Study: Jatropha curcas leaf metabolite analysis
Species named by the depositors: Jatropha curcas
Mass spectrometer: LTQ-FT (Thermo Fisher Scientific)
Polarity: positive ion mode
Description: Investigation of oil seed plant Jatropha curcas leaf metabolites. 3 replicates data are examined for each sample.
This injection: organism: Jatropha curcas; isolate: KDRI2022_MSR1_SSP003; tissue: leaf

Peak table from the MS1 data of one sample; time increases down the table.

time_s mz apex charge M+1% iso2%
406 377.037 3.4e3 - - -
406 405.459 2.9e3 - - -
408 242.087 1.4e4 - - -
408 561.098 1.3e4 - - -
408 452.093 1.1e4 - - -
408 247.040 9.9e3 - - -
408 545.067 6.2e3 - - -
408 501.077 5.9e3 - - -
408 247.044 5.4e3 - - -
408 340.058 4.6e3 - - -
408 661.114 4.2e3 - - -
408 753.067 3.0e3 - - -
410 575.077 8.5e3 - - -
410 471.081 6.9e3 - - -
410 311.001 4.6e3 - - -
410 392.050 3.2e3 - - -
411 356.061 1.6e4 2 24 -
411 746.316 1.2e4 1 38 -
411 746.293 1.1e4 1 36 -
411 247.038 1.1e4 - - -
411 468.087 7.9e3 - - -
411 540.613 7.8e3 - - -
411 350.039 4.5e3 - - -
411 373.165 3.8e3 - - -
411 1126.689 3.4e3 - - -
413 288.069 1.8e4 - - -
413 309.004 6.6e3 - - -
413 288.063 4.8e3 - - -
413 471.090 4.6e3 - - -
413 593.087 4.6e3 - - -
413 242.083 4.4e3 - - -
413 305.136 3.7e3 - - -
414 441.122 4.1e3 - - -
414 744.084 4.1e3 - - -
416 377.042 1.8e4 - - -
416 577.056 5.9e3 - - -
416 264.547 5.3e3 - - -
416 533.067 3.1e3 - - -
417 768.311 6.7e3 1 67 -
417 515.056 5.6e3 - - -
417 350.040 5.3e3 - - -
417 553.931 4.0e3 - - -
419 843.456 5.8e3 1 58 -
419 304.634 5.5e3 - - -
420 855.317 4.6e3 - - -
424 377.042 2.0e4 - - -
424 631.263 6.9e3 1 37 -
424 305.136 4.1e3 - - -
424 335.095 3.2e3 - - -
426 379.039 1.4e4 - - -
426 821.909 1.0e4 - - -
426 236.184 8.5e3 - - -
426 304.641 6.6e3 - - -
426 381.036 5.4e3 - - -
426 311.001 4.8e3 - - -
426 330.140 3.6e3 - - -
426 405.459 3.3e3 - - -
429 469.153 5.1e3 - - -
429 304.634 5.0e3 - - -
431 469.354 1.2e4 - - -
431 497.148 8.5e3 - - -
431 492.193 5.5e3 - - -
431 382.029 4.5e3 - - -
431 305.142 4.4e3 - - -
431 405.208 4.4e3 - - -
431 505.362 4.2e3 - - -
434 249.207 7.6e3 - - -
435 541.282 3.2e3 - - -
437 624.235 7.0e3 - - -
437 629.191 6.6e3 - - -
437 491.336 5.1e3 - - -
437 311.001 3.4e3 - - -
438 562.342 3.0e3 - - -
440 662.214 1.6e4 1 22 -
440 667.169 1.4e4 1 29 -
440 812.420 3.5e3 - - -
440 405.447 3.3e3 - - -
442 304.641 7.1e3 - - -
442 309.005 5.8e3 - - -
442 814.988 3.5e3 - - -
443 271.183 5.7e3 - - -
443 664.117 5.1e3 - - -
443 1124.649 3.8e3 - - -
443 208.039 3.4e3 - - -
445 469.354 1.2e4 - - -
445 359.750 2.9e3 - - -
446 249.207 9.5e3 - - -
446 381.036 6.0e3 - - -
446 382.029 4.0e3 - - -
449 348.024 1.1e4 - - -
449 484.982 6.8e3 - - -
449 570.325 4.8e3 - - -
451 311.001 4.6e3 - - -
452 377.042 2.1e4 - - -
452 353.003 4.0e3 - - -
454 309.004 5.1e3 - - -
457 334.996 8.3e3 - - -
457 311.988 3.8e3 - - -
459 306.997 1.8e4 - - -
459 311.995 1.3e4 1 28 -
459 765.285 8.4e3 1 39 -
459 478.966 8.0e3 - - -
459 381.036 7.5e3 - - -
459 441.006 5.5e3 - - -
459 313.015 5.0e3 - - -
459 610.212 4.5e3 - - -
459 405.196 4.2e3 - - -
459 405.208 4.1e3 - - -
459 306.991 3.6e3 - - -
460 463.001 1.9e4 - - -
460 348.024 1.4e4 - - -
460 619.005 1.4e4 - - -
460 304.635 6.1e3 - - -
460 469.018 5.9e3 - - -
460 634.970 5.6e3 - - -
460 305.142 5.5e3 - - -
460 405.459 3.8e3 - - -
460 618.994 3.5e3 - - -
460 597.023 3.2e3 - - -
462 441.014 5.1e3 - - -
463 484.983 1.5e4 - - -
463 334.996 8.5e3 - - -
463 328.979 7.4e3 - - -
463 640.987 6.9e3 - - -
463 612.988 6.6e3 - - -
465 469.354 1.1e4 - - -
465 553.262 9.2e3 - - -
465 378.040 8.3e3 - - -
465 753.067 5.4e3 - - -
465 612.209 4.9e3 - - -
466 305.136 3.9e3 - - -
470 304.641 7.4e3 - - -
470 540.947 5.4e3 - - -
470 260.008 3.5e3 - - -
471 309.004 5.6e3 - - -
473 381.036 5.4e3 - - -
474 540.612 5.1e3 - - -
474 405.208 4.1e3 - - -
474 294.264 3.8e3 - - -
474 553.929 3.0e3 - - -
476 608.268 6.0e3 - - -
478 271.188 2.0e4 1 18 -
478 266.233 7.9e3 - - -
478 435.074 2.9e3 - - -
481 381.035 4.3e3 - - -
484 469.354 1.1e4 - - -
484 405.459 3.4e3 - - -
485 304.634 4.8e3 - - -
485 435.075 3.0e3 - - -
487 570.827 3.8e3 - - -
487 814.973 3.2e3 - - -
492 379.039 9.8e3 - - -
494 1126.688 3.3e3 - - -
497 381.036 5.5e3 - - -
499 304.641 5.8e3 2 54 -
503 664.117 6.0e3 - - -
503 812.992 4.7e3 - - -
503 405.196 3.0e3 - - -
505 814.989 1.3e4 - - -
505 379.039 1.2e4 - - -
505 304.634 5.5e3 - - -
505 381.036 5.2e3 - - -
505 817.990 4.6e3 - - -
505 296.971 3.7e3 - - -
505 816.970 3.2e3 - - -
508 266.233 5.2e3 - - -
515 271.188 1.6e4 - - -
515 304.641 6.1e3 - - -
515 405.208 3.7e3 2 34 -
515 208.039 3.2e3 - - -
516 379.039 1.4e4 - - -
516 307.994 8.9e3 - - -
516 381.036 5.6e3 - - -
516 405.196 4.1e3 - - -
516 309.004 3.9e3 - - -
516 405.459 3.8e3 - - -
516 324.207 3.2e3 - - -
518 377.042 1.7e4 - - -
518 491.336 3.7e3 - - -
523 469.354 1.5e4 - - -
523 816.986 1.2e4 - - -
523 249.206 8.1e3 - - -
523 304.634 5.4e3 - - -
523 405.208 4.0e3 - - -
523 382.029 3.5e3 - - -
523 1147.758 3.1e3 - - -
535 470.357 5.0e3 - - -
535 294.264 4.3e3 - - -
540 379.039 1.2e4 - - -
540 1146.754 3.3e3 - - -
542 271.188 1.3e4 1 26 -
542 553.262 8.4e3 3 100 -
542 631.263 8.3e3 1 40 -
542 405.196 3.6e3 - - -
543 249.206 9.0e3 - - -
545 271.188 1.6e4 1 20 -
548 304.634 4.9e3 - - -
548 309.004 4.5e3 - - -
552 379.039 1.2e4 - - -
552 815.993 4.7e3 - - -
